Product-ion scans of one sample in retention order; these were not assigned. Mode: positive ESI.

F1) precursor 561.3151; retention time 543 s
281.2959 132
282.2782 1000
299.3037 181
309.3290 163
310.3112 977
327.3390 128
559.3841 128
559.5179 47

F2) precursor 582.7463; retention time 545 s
99.0799 892
108.0439 477
215.1438 661
282.2814 431
284.2809 923
291.1954 585
310.2064 431
323.3195 600
391.9741 431
475.1734 1000
539.9388 431
558.0129 677
559.3570 508
580.5662 831

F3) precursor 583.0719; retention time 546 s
101.0946 700
117.0930 1000
215.1406 350
244.1771 375
244.9251 538
280.8832 362
313.2773 313
326.7231 375
357.1343 413
416.0233 413
416.2521 513
558.0128 500
567.8676 388
581.2990 337

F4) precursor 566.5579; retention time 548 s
281.2949 147
282.2795 1000
283.2813 184
284.2865 41
299.3044 229
309.3289 201
310.3117 905
311.3140 219
312.3192 48
327.3385 177
328.3430 44

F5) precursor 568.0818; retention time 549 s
281.2945 156
282.2796 880
283.2836 204
284.2824 43
299.3061 172
309.3276 107
310.3116 1000
311.3138 232
327.3397 152
565.5675 617
566.5693 320

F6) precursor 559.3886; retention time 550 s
81.0312 108
90.9750 80
99.0799 83
115.0796 88
137.1138 103
169.1962 83
266.2780 88
290.8379 137
343.7806 94
399.2176 77
515.3244 114
556.5211 154
557.4057 134
559.3845 1000

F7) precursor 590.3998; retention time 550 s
310.3079 84
338.3557 51
451.2688 56
561.2490 49
587.5484 1000
588.3945 82
588.5504 337
590.4056 126

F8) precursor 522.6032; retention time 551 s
95.0864 64
97.0656 53
190.9035 319
191.9045 67
192.9137 48
208.9142 103
223.0719 51
255.1337 48
290.8255 74
335.1645 48
403.2446 53
404.3038 51
520.4462 60
522.5974 1000

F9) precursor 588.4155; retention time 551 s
81.0244 583
137.1070 600
175.1317 700
201.1639 533
203.9982 600
204.1554 667
215.1419 800
273.1744 583
386.1899 817
486.1235 567
495.3270 900
538.0269 600
543.8367 717
586.0522 1000

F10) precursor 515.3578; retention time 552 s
181.9475 87
185.9480 47
208.9167 98
213.0083 43
226.8726 42
271.1732 65
277.1816 54
333.8377 43
381.2923 49
453.0217 47
469.3226 56
470.3259 58
512.4014 56
515.3539 1000

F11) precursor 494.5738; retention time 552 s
133.1001 788
160.9169 878
166.0853 667
252.8606 1000
256.3018 909
315.1894 667
325.2194 757
367.2800 848
436.1837 697
437.2279 909
453.3291 939
492.1024 667
492.3492 727
492.5180 788

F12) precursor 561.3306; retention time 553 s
87.0422 45
281.2942 102
282.2781 1000
299.3114 88
309.3287 120
310.3112 839
311.3128 60
327.3335 123
559.3839 157
561.3238 396

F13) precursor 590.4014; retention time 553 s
207.1099 41
310.3095 121
327.3362 47
587.5472 1000
588.5535 366
590.3972 96

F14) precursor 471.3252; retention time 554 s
128.0266 72
135.1180 79
171.1151 97
217.1913 101
273.0694 66
284.8053 63
293.2854 57
343.0800 91
356.9075 69
368.2849 76
468.3465 60
468.8120 76
469.2372 242
471.3296 1000

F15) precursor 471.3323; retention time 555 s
109.0995 59
119.0350 111
140.0687 81
155.0142 63
162.9015 84
175.1266 66
204.0848 72
220.8518 54
263.1415 48
303.8410 61
406.3271 59
409.2207 50
468.3610 63
471.3299 1000

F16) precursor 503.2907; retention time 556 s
87.0440 218
168.0638 218
243.1058 227
294.3039 209
296.2667 227
334.9858 345
369.2299 227
390.0566 200
398.8724 255
415.1926 227
457.2777 1000
485.3492 273
501.3412 782
501.4523 227

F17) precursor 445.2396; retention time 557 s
79.0539 70
119.0884 63
181.9494 57
205.1009 70
207.1676 87
342.2052 57
380.1156 63
399.2367 185
400.2382 57
440.0062 67
442.9716 72
443.2982 226
443.3358 469
445.2406 1000

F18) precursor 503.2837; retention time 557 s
135.9698 50
327.3466 64
336.1176 48
357.1825 50
403.0708 52
457.2771 158
458.2826 176
475.3943 44
500.2604 136
500.3644 54
501.1828 74
501.3040 66
501.3411 124
503.2860 1000

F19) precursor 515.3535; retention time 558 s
168.9222 59
190.9023 92
246.8382 41
253.1559 51
270.2932 70
283.2608 68
289.8336 41
308.8421 95
324.0173 64
444.4420 53
484.7024 54
512.4976 42
513.3839 59
515.3543 1000

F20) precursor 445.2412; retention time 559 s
109.0993 55
183.0588 65
209.1683 94
245.0354 55
252.1184 68
278.9715 62
283.1103 62
284.8218 60
295.1950 78
359.0183 65
371.2437 57
399.2481 91
443.3283 443
445.2409 1000

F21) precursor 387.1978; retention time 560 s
143.0744 44
157.1433 70
165.0878 36
247.2093 47
276.9701 47
294.2111 31
322.0111 36
341.1965 139
352.3181 44
365.3830 40
385.2538 243
387.2025 1000

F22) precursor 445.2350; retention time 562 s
123.0799 113
140.0448 134
149.0440 124
199.9600 140
213.0911 118
223.1325 108
275.1384 274
298.1554 140
307.1079 118
353.2257 91
425.3630 124
443.2208 199
443.2901 441
443.3361 1000

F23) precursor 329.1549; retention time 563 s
149.0632 36
171.0159 58
179.0143 75
212.8742 38
218.0357 65
239.1162 58
262.8334 61
263.8921 52
277.2266 81
283.1526 69
284.8156 67
327.1683 31
329.1556 1000

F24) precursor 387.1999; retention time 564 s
80.9490 57
184.8837 61
185.1522 79
199.0724 54
225.0465 125
235.1008 52
255.2526 59
341.1942 314
360.1437 79
360.2135 49
371.2414 64
385.2631 346
385.2894 359
387.2002 1000

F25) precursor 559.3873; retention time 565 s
135.1180 579
190.8589 579
208.9210 579
274.7987 544
282.2806 895
327.2030 526
344.7793 526
457.2916 930
515.3235 1000
556.2903 596
556.3834 947
556.4143 965
557.2856 561
557.4147 667

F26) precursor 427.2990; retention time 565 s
90.9765 47
135.0812 40
165.0923 65
176.0730 52
176.1314 60
182.0582 38
203.1395 57
214.2573 44
219.1341 57
224.0486 47
307.1436 43
353.2365 60
425.2934 52
427.3050 1000

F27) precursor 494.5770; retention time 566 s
101.0806 300
120.0905 313
133.1030 375
145.0920 337
165.1299 425
203.8235 325
243.2930 363
274.2579 1000
313.7925 375
317.2522 337
325.2445 375
350.4331 500
368.2674 325
438.1973 313

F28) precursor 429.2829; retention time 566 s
90.9676 87
131.0633 69
147.1187 109
261.0651 59
262.8265 78
318.9958 106
362.9364 53
427.0009 53
427.3038 1000
429.2891 551

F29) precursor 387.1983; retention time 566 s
80.9439 95
122.0604 72
125.0943 69
188.9058 115
196.1734 109
219.9312 66
257.1131 69
265.1317 79
304.8826 66
339.3450 95
341.1947 276
342.3363 141
385.2168 69
385.2605 1000

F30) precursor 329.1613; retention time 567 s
83.0854 73
90.9748 50
111.1161 114
167.1052 70
184.8874 55
230.8999 102
281.2218 82
283.1602 137
310.3175 76
327.2160 55
327.3772 61
329.1583 1000

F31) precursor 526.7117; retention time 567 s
90.9752 63
163.1433 67
190.9024 1000
191.9046 221
193.9132 83
208.9112 405
209.8960 65
236.2318 67
495.8253 77
523.5984 311
524.4324 88
524.5450 77
524.6036 100
524.8166 73

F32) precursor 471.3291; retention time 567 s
83.0857 33
118.0183 27
146.0216 40
184.8887 49
213.2397 39
254.8768 31
348.2275 49
363.1838 54
414.2547 29
453.3058 39
468.4707 30
469.2146 30
469.2713 46
471.3319 1000

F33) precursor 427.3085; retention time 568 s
95.0833 356
108.9859 407
117.0892 508
129.9734 373
135.0017 356
147.1184 390
190.9045 1000
356.8167 593
365.3103 508
409.2907 390
411.3016 457
425.2550 356
425.3139 457
425.3702 373

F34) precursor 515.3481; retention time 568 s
141.0907 71
190.8968 183
233.9732 54
301.1419 52
348.0877 50
405.1754 56
447.2738 50
469.3062 95
512.3065 65
512.4993 155
513.3422 58
513.3987 52
513.4836 52
515.3552 1000

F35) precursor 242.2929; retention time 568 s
82.0296 185
85.1006 1000
125.1335 148
170.1547 207
185.0898 185
218.8900 119

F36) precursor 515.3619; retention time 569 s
90.9765 54
137.0650 78
169.0999 90
181.0487 90
190.9039 141
193.0834 83
199.9571 52
206.9239 58
256.2615 63
312.3424 94
349.1865 61
495.3575 65
512.5115 114
515.3576 1000

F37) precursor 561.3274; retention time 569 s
81.1009 103
199.0540 88
222.1206 93
281.2957 124
282.1309 95
282.2775 595
309.3350 116
310.3108 755
390.7813 95
457.2670 113
515.3242 131
559.3809 1000
559.5180 649
561.3245 907

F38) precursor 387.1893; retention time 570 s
82.9458 136
149.1344 153
156.1407 141
171.1572 198
191.1823 102
204.7955 198
209.0259 119
225.1123 186
273.0571 153
283.1544 130
337.2043 153
341.1932 537
347.8459 164
385.2573 1000

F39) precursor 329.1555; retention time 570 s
101.0576 33
102.8892 40
162.9027 92
197.2298 58
230.0991 35
261.1109 45
263.8836 42
282.2761 88
283.1487 118
284.8067 50
327.1426 60
327.2419 100
327.3379 32
329.1583 1000

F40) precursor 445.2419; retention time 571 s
85.1068 109
118.0836 86
189.1125 109
205.1039 50
275.1475 78
305.1293 61
342.1990 70
397.2507 75
399.2357 111
400.2271 75
443.3016 421
443.3329 568
445.2437 1000

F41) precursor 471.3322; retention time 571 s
81.0697 51
115.0726 55
190.8965 43
213.0285 55
216.9163 41
304.9960 39
315.1416 48
353.1679 55
468.3714 56
468.9851 48
469.2731 51
469.3033 68
469.4314 85
471.3301 1000

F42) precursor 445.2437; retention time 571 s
169.0455 48
181.9442 46
217.1405 50
251.2075 104
327.2070 48
343.2021 46
360.0245 66
378.9453 75
386.0968 56
399.1688 66
399.2437 276
408.2422 71
443.3046 371
445.2418 1000

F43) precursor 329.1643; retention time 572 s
90.9735 531
123.0161 937
126.1353 719
231.1379 906
248.1939 1000
260.8192 750
271.1702 719
282.2430 625
283.1577 687
304.9895 687
306.6839 1000
309.2770 687
327.0021 687
327.2441 594

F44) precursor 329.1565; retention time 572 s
90.9763 94
107.0870 56
121.0615 75
133.0839 56
158.9619 79
162.9093 83
184.1717 46
205.0480 67
271.2688 44
283.1608 90
326.3645 77
327.2175 81
327.3817 46
329.1592 1000

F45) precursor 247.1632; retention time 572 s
80.9476 58
124.0875 1000
148.0876 48
163.1006 60
165.1149 110
165.1384 62
184.8972 79
189.0337 46
206.1339 48

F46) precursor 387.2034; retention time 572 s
80.9481 49
82.9454 39
107.0796 34
158.9985 41
180.9469 63
211.0229 41
287.1320 39
295.1905 42
340.3421 41
341.2054 58
371.2339 41
385.2511 197
385.2876 97
387.1978 1000

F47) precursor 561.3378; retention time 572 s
80.9463 80
179.1071 73
190.9065 73
254.8963 83
282.2795 337
286.2914 83
309.3266 135
310.3128 475
397.7572 76
515.3161 89
516.3364 85
544.5060 78
559.3832 1000
559.5082 530

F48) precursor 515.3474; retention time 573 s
191.9040 864
198.8867 441
218.1398 373
247.1197 373
256.2556 474
269.9305 424
274.8060 458
284.2941 593
365.0814 474
392.7595 407
431.0602 390
467.0108 576
512.5118 1000
513.3309 407

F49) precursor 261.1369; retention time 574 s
99.0820 774
166.0897 1000
201.0728 613
231.0697 774
243.1404 677
245.0970 806
247.0607 1000
259.1237 806

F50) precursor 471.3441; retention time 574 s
87.0564 273
130.1238 312
133.0846 338
139.9805 403
190.8938 325
351.2521 325
360.1460 351
424.3988 351
425.3290 441
451.2466 299
469.1947 415
469.3102 1000
469.3589 338
469.5295 312

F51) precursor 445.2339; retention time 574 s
107.9681 59
133.1022 87
139.0751 98
140.0703 65
158.9694 70
217.0289 96
242.1116 87
278.8225 70
311.2175 67
357.1916 56
399.2404 216
443.1914 135
443.3253 666
445.2397 1000

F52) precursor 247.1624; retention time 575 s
80.9471 84
90.1255 47
124.0875 1000
125.0905 132
148.0884 100
165.1175 65
206.1382 66
247.1656 152

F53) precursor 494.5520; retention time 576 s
90.9755 620
99.0829 560
135.0022 560
161.1283 520
176.1514 720
229.9906 520
270.3031 500
287.0285 620
373.2576 660
428.9763 540
433.2721 900
436.2578 580
492.5016 560
492.5567 1000

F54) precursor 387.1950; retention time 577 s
80.9538 49
167.0543 55
175.0415 64
235.0472 66
283.1563 81
283.2678 70
295.1883 53
323.3410 73
324.2867 47
341.1943 132
352.7965 43
371.1708 43
385.2579 540
387.1988 1000

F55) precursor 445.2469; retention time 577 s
90.9732 41
99.0810 54
132.1010 35
139.0369 33
235.1829 38
322.8873 37
345.2348 31
362.3691 46
399.2290 63
443.1559 33
443.2584 88
443.2957 156
443.3347 279
445.2403 1000

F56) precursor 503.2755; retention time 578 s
80.9491 35
133.0876 52
233.1724 45
255.2259 35
381.0668 39
401.7272 47
409.1133 52
411.2851 65
457.1259 40
457.2830 190
458.2853 56
501.0864 40
501.3429 100
503.2816 1000

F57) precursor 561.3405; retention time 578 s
124.0793 55
158.9624 55
190.9039 101
226.9500 61
281.2941 133
282.2808 184
285.1394 65
310.3130 345
327.2249 89
353.8003 67
515.3223 125
542.3416 55
559.3845 1000
559.5172 345

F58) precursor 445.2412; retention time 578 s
80.9473 60
107.9680 89
137.0955 51
252.0746 41
278.0283 41
305.1365 38
325.2576 36
341.1774 36
354.2332 57
399.2379 136
400.2561 56
430.0599 44
443.2965 251
445.2375 1000

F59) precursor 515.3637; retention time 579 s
161.1394 549
181.8692 468
256.2687 807
262.8271 549
283.2646 516
290.8257 952
349.0264 516
446.8540 500
469.3154 516
475.0007 484
483.3643 516
512.5044 1000
513.3611 484
513.5226 500

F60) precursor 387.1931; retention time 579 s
80.9482 400
109.0637 128
151.0162 264
184.8958 344
249.2190 208
283.0935 176
283.2597 232
284.2115 272
341.1915 920
369.3860 160
384.2708 240
385.0282 136
385.2308 192
385.2675 1000

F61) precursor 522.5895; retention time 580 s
107.0872 120
137.0591 124
190.1674 138
190.9026 1000
191.9051 171
206.9225 134
208.9139 180
218.9257 134
270.3113 138
355.2249 138
402.8047 124
519.3499 124
520.3140 138
520.5735 300

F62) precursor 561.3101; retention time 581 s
80.9463 90
89.0593 97
164.0036 103
282.2841 355
294.1644 113
310.3135 255
382.4725 100
391.2091 97
411.2764 165
457.2805 126
515.3318 97
536.8853 113
559.3818 1000
559.5240 603

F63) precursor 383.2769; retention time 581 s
153.1263 61
216.9244 206
218.0175 53
242.9750 90
337.1586 85
338.3367 111
361.3239 45
366.2306 101
381.2155 42
381.3225 45
383.2768 1000

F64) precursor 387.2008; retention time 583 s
84.0864 54
218.9968 36
283.2530 38
285.1489 49
285.8145 34
286.8530 56
339.3486 72
341.1867 80
342.1940 31
349.2671 36
370.3081 56
385.2189 70
385.2594 397
387.1998 1000

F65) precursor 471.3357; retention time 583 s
80.9472 68
123.0432 59
152.0784 72
162.9134 74
174.0974 51
197.9854 42
213.8430 55
228.2337 66
337.1305 53
353.2406 40
452.3615 53
469.3044 53
469.7250 64
471.3296 1000

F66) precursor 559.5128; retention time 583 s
87.0449 147
141.1024 89
250.1851 108
281.0487 92
284.2938 102
387.3354 113
389.1694 108
515.3148 173
516.3235 207
539.0546 108
556.5078 155
557.3783 165
557.4310 152
559.5190 1000

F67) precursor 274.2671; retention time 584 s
106.0864 329
107.9669 1000
154.1212 421
243.1254 342

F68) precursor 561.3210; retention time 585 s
99.0806 55
117.0898 78
165.1205 58
231.9330 57
280.9824 49
282.2818 156
310.3089 216
327.3214 52
404.7366 55
515.3263 183
559.3772 994
559.4653 54
559.5134 391
561.3256 1000

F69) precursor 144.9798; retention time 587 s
117.9790 46
121.9662 1000
131.9621 107
139.0797 42
144.9838 591

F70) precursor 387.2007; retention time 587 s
80.9498 37
218.0233 34
251.2086 34
304.2428 26
322.3128 26
338.3378 30
339.3631 32
340.3506 32
341.1917 113
348.9807 34
385.2182 32
385.2574 268
385.3034 33
387.1985 1000

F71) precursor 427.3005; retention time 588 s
89.0594 35
90.9802 44
149.0947 34
158.9629 31
184.8876 34
193.1957 31
208.9119 31
258.8892 59
299.0716 44
380.3071 35
422.2313 38
425.0302 47
425.2174 58
427.3055 1000

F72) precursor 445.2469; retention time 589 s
107.9675 165
161.0804 45
175.0902 43
190.9000 45
205.8190 70
216.9071 48
346.0506 38
389.2336 43
400.2265 59
425.2894 48
442.9529 68
443.3013 229
443.3248 226
445.2423 1000

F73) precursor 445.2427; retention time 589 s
83.9682 69
107.9679 88
117.0872 36
148.9803 41
159.1131 43
216.9206 34
299.1680 48
399.2320 102
430.0560 58
442.2941 36
443.2479 41
443.3060 236
443.3314 342
445.2411 1000

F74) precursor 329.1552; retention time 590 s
90.9758 197
158.9620 139
162.9096 85
165.1167 83
180.9226 103
248.8601 66
253.9184 62
261.0667 56
271.1172 70
287.0003 60
313.2074 66
327.2228 160
327.3749 60
329.1580 1000

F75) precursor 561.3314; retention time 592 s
147.0783 40
226.9478 59
282.2274 39
282.2848 45
310.3086 84
344.7665 44
515.3183 57
516.3303 39
555.8680 45
558.3790 55
559.3020 65
559.3821 684
559.5172 512
561.3243 1000

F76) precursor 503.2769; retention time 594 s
82.9423 369
119.0832 369
295.1906 405
309.1259 321
336.9975 452
337.0469 345
339.0838 369
426.1438 405
434.9536 321
457.2755 857
483.2606 440
500.5384 476
501.2557 488
501.3257 1000

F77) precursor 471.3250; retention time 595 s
80.9464 36
106.0649 33
139.0685 44
173.0515 39
190.8976 40
217.8054 37
262.9124 40
285.1777 43
302.9563 35
304.0726 35
425.3093 56
451.3587 35
469.3485 43
471.3293 1000

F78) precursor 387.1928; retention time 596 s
74.9142 52
82.9467 56
132.0977 42
135.0029 35
216.9237 42
236.0769 35
283.1487 56
312.7117 73
329.2083 52
341.1805 77
385.2546 246
385.2949 87
387.1981 1000

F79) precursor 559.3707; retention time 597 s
87.0422 770
90.9766 322
148.0295 494
158.9658 368
173.0267 345
303.2010 379
371.0706 333
499.0033 460
515.3193 379
516.3262 655
517.3415 345
556.3676 793
557.3319 379
557.3760 1000

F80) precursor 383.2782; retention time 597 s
87.0453 132
121.1060 66
149.1329 58
189.1604 56
204.1848 106
216.9290 119
274.8629 63
315.1559 56
322.8924 77
337.2189 48
338.3297 63
339.3509 69
381.3251 63
383.2746 1000

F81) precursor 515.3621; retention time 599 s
101.0740 47
137.0146 43
171.9878 68
185.9458 42
218.9212 55
232.9742 42
273.2523 53
285.2743 46
354.2432 42
369.2407 62
434.1840 42
512.5019 105
513.4791 83
515.3557 1000

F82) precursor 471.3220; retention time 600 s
90.9777 500
132.9763 519
175.0853 442
203.0355 481
302.0692 461
302.3411 769
345.2494 615
347.2364 615
409.2352 461
427.2550 481
441.3103 519
455.3010 481
468.5495 1000
469.2034 1000

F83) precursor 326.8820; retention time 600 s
80.9490 304
87.0429 166
88.0317 149
90.9747 680
151.1164 182
158.9639 1000
177.1026 160
184.9509 127
190.9012 138
190.9671 127
209.0775 122
279.9059 138
284.9674 144
286.9924 177

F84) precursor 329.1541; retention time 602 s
96.9238 40
98.9827 42
196.1042 46
207.1184 50
244.0534 40
270.2396 58
283.1208 58
283.1515 188
310.3026 54
327.1638 42
327.2351 71
327.2866 58
327.3610 42
329.1533 1000

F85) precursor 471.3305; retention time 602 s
80.9458 166
132.1033 59
190.9000 61
199.0928 59
222.9703 61
343.1789 80
345.2151 61
407.1951 70
409.2103 66
452.2639 68
469.1523 66
469.3083 107
469.3489 102
471.3300 1000

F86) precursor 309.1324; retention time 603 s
82.9457 65
163.0738 47
172.9818 89
197.0761 71
202.0579 80
226.9583 53
269.2842 74
307.1159 71
307.1623 77
309.1355 1000

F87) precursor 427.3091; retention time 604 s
80.9440 29
90.9775 150
132.1008 26
186.9997 32
220.9570 39
225.1750 31
258.8813 49
259.8823 29
284.8115 29
289.1135 33
328.2532 44
409.3799 38
425.2932 58
427.3032 1000

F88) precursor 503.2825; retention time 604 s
90.9756 46
123.0248 50
168.0763 53
184.8885 119
193.0065 57
292.1056 59
292.8275 48
399.2275 64
437.1839 80
457.2771 260
458.2677 52
460.0121 50
501.3372 119
503.2804 1000

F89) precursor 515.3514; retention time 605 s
82.9414 64
174.1410 42
177.0955 41
182.8683 47
210.1245 43
217.0820 46
383.1521 46
491.7931 43
511.6526 48
512.5039 76
513.2228 56
513.3667 63
513.5119 127
515.3570 1000

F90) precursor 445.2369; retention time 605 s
167.0564 60
172.9802 48
277.0147 77
277.1506 46
281.2529 53
391.2172 49
399.2455 102
400.2373 62
400.3608 51
442.3547 48
442.9602 49
443.2589 79
443.3275 214
445.2397 1000

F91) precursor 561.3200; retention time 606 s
99.0822 39
228.9884 45
282.2744 65
288.9462 47
321.1580 46
364.9855 41
397.1513 45
515.3177 77
541.3807 45
558.8521 41
559.1143 50
559.3812 852
559.5193 540
561.3245 1000

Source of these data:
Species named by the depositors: Homo sapiens
Acquired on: maXis
Study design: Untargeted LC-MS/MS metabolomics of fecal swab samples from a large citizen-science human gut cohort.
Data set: AmericanGut3K dataset
Keywords: Fecal
